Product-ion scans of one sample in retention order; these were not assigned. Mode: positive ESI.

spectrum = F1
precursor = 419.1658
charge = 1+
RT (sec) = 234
84.9602=50
102.9708=4
225.0545=3
227.0765=2
243.0650=7
253.0494=24
261.0764=3
271.0603=100
289.0706=23
//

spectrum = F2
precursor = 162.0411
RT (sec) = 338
101.9972=4
106.0656=5
119.0358=8
134.0598=6
134.0964=5
162.0412=100
//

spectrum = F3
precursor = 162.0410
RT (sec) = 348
59.0286=5
61.0159=5
69.0707=10
86.0971=15
106.0652=10
118.0650=6
119.0353=7
120.0811=10
134.0601=20
162.0413=100
//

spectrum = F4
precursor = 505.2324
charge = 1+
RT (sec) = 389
84.9601=26
279.0105=4
285.1115=10
295.0963=21
303.1231=4
313.1070=100
331.1176=23
333.7762=3
362.1836=10
401.8155=4
//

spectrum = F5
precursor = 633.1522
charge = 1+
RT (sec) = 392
98.9754=19
158.9964=59
216.0332=37
246.0435=17
258.0436=86
288.0544=17
318.0649=28
336.0756=100
354.0413=21
354.0861=23
//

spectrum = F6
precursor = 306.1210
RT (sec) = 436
86.0971=4
160.0396=4
191.0164=4
211.0626=4
242.0269=100
243.0339=17
244.0427=54
271.0064=6
288.0327=12
306.1237=14
//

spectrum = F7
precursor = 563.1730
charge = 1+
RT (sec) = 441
283.0750=15
301.0860=100
319.0531=7
319.0965=32
337.0628=15
//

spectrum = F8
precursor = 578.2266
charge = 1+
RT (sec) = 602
169.0171=16
187.0276=25
213.0803=31
231.0911=28
269.1059=16
274.0389=29
292.0486=51
310.0591=34
325.1319=100
343.1436=45
//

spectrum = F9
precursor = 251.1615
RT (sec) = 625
69.0706=20
70.0739=10
98.9845=25
182.0495=83
183.0531=100
194.0494=11
195.0528=20
233.1512=3
251.1606=35
//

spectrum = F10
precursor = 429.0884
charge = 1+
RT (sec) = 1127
73.0474=77
91.0579=82
149.0449=34
167.0555=42
168.0560=16
325.9872=12
342.0187=19
343.9984=15
359.0284=31
360.0292=100
//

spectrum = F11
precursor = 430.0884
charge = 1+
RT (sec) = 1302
73.0475=77
91.0578=90
92.0574=12
149.0450=35
167.0554=39
168.0564=16
325.9879=15
342.0196=18
359.0294=28
360.0289=100
//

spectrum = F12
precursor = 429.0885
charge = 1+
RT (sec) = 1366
73.0474=81
91.0579=83
149.0450=34
150.0444=15
167.0554=39
168.0553=14
325.9870=14
342.0179=18
359.0290=30
360.0287=100
//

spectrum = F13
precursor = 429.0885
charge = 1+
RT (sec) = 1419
73.0475=68
91.0579=66
149.0448=31
150.0456=12
167.0554=36
168.0566=16
342.0161=19
343.9983=12
359.0287=24
360.0291=100
//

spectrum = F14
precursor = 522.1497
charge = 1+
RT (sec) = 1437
73.0474=16
91.0578=17
149.0448=30
167.0554=32
239.0945=8
281.0508=22
299.0615=100
344.9757=19
359.0288=10
415.0367=7
//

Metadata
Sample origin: Caenorhabditis elegans
Mass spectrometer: Q Exactive HF
Genotype: wild type (N2)
Method: MS2 acquisition: inc2
Material: spent medium (exo-metabolome)
Project: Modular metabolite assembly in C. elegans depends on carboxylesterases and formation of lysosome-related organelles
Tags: metabolomics, C. elegans, carboxylesterase, biosynthesis, Lysosome related organelles, Gut granules
Accession: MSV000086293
